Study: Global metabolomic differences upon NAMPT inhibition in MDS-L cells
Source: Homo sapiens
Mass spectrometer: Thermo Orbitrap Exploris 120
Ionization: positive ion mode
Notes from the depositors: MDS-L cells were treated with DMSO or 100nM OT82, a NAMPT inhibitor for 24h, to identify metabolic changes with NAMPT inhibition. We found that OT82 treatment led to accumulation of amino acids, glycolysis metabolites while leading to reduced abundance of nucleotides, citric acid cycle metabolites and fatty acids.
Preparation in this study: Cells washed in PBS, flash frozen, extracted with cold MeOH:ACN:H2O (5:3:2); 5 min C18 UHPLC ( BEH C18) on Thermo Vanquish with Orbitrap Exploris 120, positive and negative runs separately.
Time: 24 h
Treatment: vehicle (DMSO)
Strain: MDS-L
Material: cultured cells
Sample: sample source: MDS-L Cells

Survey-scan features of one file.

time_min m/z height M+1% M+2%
1.98 184.002 1.3e5 - -
1.98 325.162 1.3e5 - -
1.98 140.068 1.2e5 - -
1.98 318.191 9.5e4 - -
1.98 141.091 7.2e4 - -
1.98 346.223 7.0e4 - -
1.98 421.183 6.7e4 - -
1.98 320.207 6.3e4 - -
1.98 455.225 6.0e4 - -
1.98 344.207 6.0e4 - -
1.98 423.163 4.1e4 - -
1.98 327.180 2.0e5 - -
1.98 363.178 9.2e4 - -
1.98 389.251 8.7e4 - -
1.98 411.199 7.9e4 - -
1.98 167.986 7.0e4 - -
1.98 316.212 6.6e4 - -
1.98 313.090 6.6e4 - -
1.98 391.173 5.9e4 - -
1.98 207.124 5.9e4 - -
1.98 109.524 5.4e4 - -
1.98 69.994 4.7e4 - -
1.98 348.238 4.5e4 - -
1.98 171.149 3.1e5 - -
1.98 362.218 2.7e5 - -
1.98 405.285 2.0e5 - -
1.98 87.081 1.1e5 - -
1.98 305.136 1.1e5 - -
1.98 135.080 1.1e5 - -
1.98 351.178 1.0e5 - -
1.98 383.147 8.7e4 - -
1.98 143.107 7.6e4 - -
1.98 300.181 7.4e4 - -
1.98 369.189 7.2e4 - -
1.98 255.159 6.9e4 - -
1.98 328.212 6.3e4 - -
1.98 113.096 5.5e4 - -
1.98 123.081 5.5e4 - -
1.98 69.070 4.4e4 - -
1.99 130.522 2.4e5 - -
1.99 387.274 2.3e5 28 -
1.99 390.249 1.8e5 - -
1.99 675.544 1.5e5 - -
1.99 200.237 1.2e5 - -
1.99 383.204 1.1e5 - -
1.99 330.228 9.9e4 - -
1.99 253.144 9.4e4 - -
1.99 422.311 9.0e4 - -
1.99 666.435 8.2e4 - -
1.99 353.194 6.9e4 - -
1.99 377.157 6.9e4 - -
1.99 112.024 5.9e4 - -
1.99 318.227 5.8e4 - -
1.99 386.217 4.9e4 - -
1.99 140.041 4.6e4 - -
1.99 374.217 4.5e4 - -
1.99 74.060 4.0e4 - -
1.99 90.008 1.8e5 - -
1.99 705.590 1.6e5 - -
1.99 304.285 9.2e4 - -
1.99 277.141 9.2e4 - -
1.99 407.204 8.8e4 - -
1.99 494.324 8.7e4 - -
1.99 397.184 7.6e4 - -
1.99 183.988 5.6e4 - -
1.99 183.138 4.8e4 - -
1.99 702.563 4.5e4 - -
1.99 465.246 4.2e4 - -
1.99 152.016 3.9e4 - -
2.00 244.263 4.0e5 15 -
2.00 400.764 1.5e5 59 -
2.00 391.284 1.1e5 - -
2.00 393.189 8.6e4 - -
2.00 437.178 7.3e4 - -
2.00 361.162 5.8e4 - -
2.00 401.762 5.3e4 - -
2.00 315.178 8.8e4 - -
2.00 358.223 7.7e4 - -
2.00 133.530 7.3e4 - -
2.00 319.152 6.8e4 - -
2.00 297.169 6.6e4 - -
2.00 269.175 5.9e4 - -
2.00 239.164 5.8e4 - -
2.00 451.230 5.2e4 - -
2.00 342.228 4.8e4 - -
2.00 311.185 4.5e4 - -
2.01 199.130 1.7e5 - -
2.01 379.173 1.2e5 - -
2.01 152.995 1.1e5 - -
2.01 309.167 1.0e5 - -
2.01 155.993 8.1e4 - -
2.01 421.220 7.9e4 - -
2.01 676.547 7.1e4 - -
2.01 379.209 6.4e4 - -
2.01 449.214 6.1e4 - -
2.01 814.689 5.1e4 - -
2.01 325.201 4.3e4 - -
2.01 400.233 3.8e4 - -
2.01 716.523 3.6e4 - -
2.01 214.253 1.9e5 - -
